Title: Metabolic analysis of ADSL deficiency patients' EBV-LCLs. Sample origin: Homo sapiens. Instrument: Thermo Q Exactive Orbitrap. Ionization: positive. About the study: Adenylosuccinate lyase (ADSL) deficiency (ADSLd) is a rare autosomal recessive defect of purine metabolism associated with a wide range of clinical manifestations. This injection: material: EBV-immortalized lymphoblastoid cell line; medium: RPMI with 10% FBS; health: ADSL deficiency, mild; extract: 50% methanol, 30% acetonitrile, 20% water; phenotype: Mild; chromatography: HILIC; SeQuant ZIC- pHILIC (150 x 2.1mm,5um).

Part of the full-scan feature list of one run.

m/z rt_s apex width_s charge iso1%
78.502 83 3.5e5 15 - -
708.489 83 2.3e5 11 - -
94.064 83 2.1e5 10 - -
85.503 83 1.4e5 7 - -
370.354 84 8.2e5 6 - -
754.535 84 7.8e5 44 - -
291.193 84 6.6e5 7 - -
85.393 84 6.4e5 7 - -
841.649 84 5.4e5 12 - -
546.364 84 5.4e5 5 - -
488.358 84 5.4e5 6 - -
302.160 84 5.1e5 14 - -
458.348 84 4.9e5 14 - -
397.259 84 4.6e5 11 - -
98.571 84 4.5e5 10 - -
664.526 84 4.3e5 7 - -
800.650 84 4.2e5 15 - -
824.614 84 3.8e5 12 1 47
375.249 84 3.6e5 7 - -
87.623 84 3.2e5 6 - -
396.331 84 2.3e5 12 - -
826.629 84 2.0e5 24 - -
85.504 84 1.8e5 5 - -
701.557 85 7.2e5 11 - -
791.624 85 6.4e5 16 - -
675.543 85 5.1e5 15 - -
664.461 85 5.1e5 14 - -
432.238 85 4.9e5 12 - -
606.871 85 4.5e5 11 - -
347.291 85 4.2e5 7 - -
650.896 85 4.1e5 7 - -
311.186 85 4.0e5 12 - -
393.372 87 8.7e5 16 - -
773.492 87 7.5e5 15 1 71
540.330 87 6.6e5 13 2 49
298.274 87 6.4e5 11 - -
732.584 87 3.4e5 9 - -
392.229 87 3.3e5 11 - -
81.618 87 3.2e5 15 - -
225.134 87 1.7e5 8 - -
628.382 88 7.8e5 10 - -
243.183 88 7.8e5 10 - -
318.191 88 7.5e5 9 - -
334.186 88 6.2e5 11 - -
482.324 88 6.0e5 10 - -
153.091 88 5.7e5 18 - -
255.159 88 5.5e5 5 - -
584.356 88 5.4e5 11 - -
562.343 88 5.2e5 9 2 93
256.263 88 4.9e5 19 - -
422.321 88 4.5e5 35 - -
374.363 88 4.4e5 10 - -
341.196 88 4.3e5 8 - -
378.212 88 3.9e5 14 - -
332.207 88 3.7e5 9 - -
464.286 88 3.6e5 19 - -
352.245 88 3.1e5 9 - -
290.196 88 2.8e5 5 - -
608.384 89 6.4e5 11 - -
254.248 89 5.5e5 45 - -
496.304 89 5.3e5 4 - -
207.159 89 5.2e5 8 - -
606.369 89 4.9e5 10 - -
415.288 89 4.9e5 5 - -
393.081 89 4.6e5 11 - -
288.180 89 3.5e5 8 - -
135.080 89 3.4e5 23 - -
183.138 89 3.4e5 5 - -
267.159 89 3.3e5 13 - -
270.243 89 3.2e5 5 - -
394.246 89 2.2e5 8 - -
366.149 89 1.6e5 5 - -
192.138 89 1.5e5 6 - -
214.180 90 8.3e5 9 - -
564.359 90 7.9e5 13 - -
316.212 90 7.2e5 9 - -
274.165 90 5.8e5 13 - -
650.395 90 4.6e5 9 - -
518.318 90 4.5e5 10 2 63
320.206 90 3.6e5 6 - -
306.191 90 3.5e5 10 - -
463.328 90 3.1e5 5 - -
111.080 90 3.0e5 15 - -
316.176 90 2.8e5 10 - -
107.086 90 2.8e5 20 - -
139.112 90 2.6e5 5 - -
244.154 90 2.5e5 10 - -
269.138 90 2.5e5 10 - -
272.186 90 2.5e5 9 - -
99.044 90 2.2e5 6 - -
123.080 92 5.9e5 13 - -
508.376 92 4.8e5 11 - -
169.086 92 4.4e5 10 - -
227.128 92 4.0e5 11 - -
480.344 92 3.6e5 9 - -
198.185 92 3.2e5 8 - -
348.202 92 3.0e5 14 - -
450.352 92 2.8e5 18 - -
171.102 92 2.7e5 13 - -
604.353 92 2.7e5 6 - -
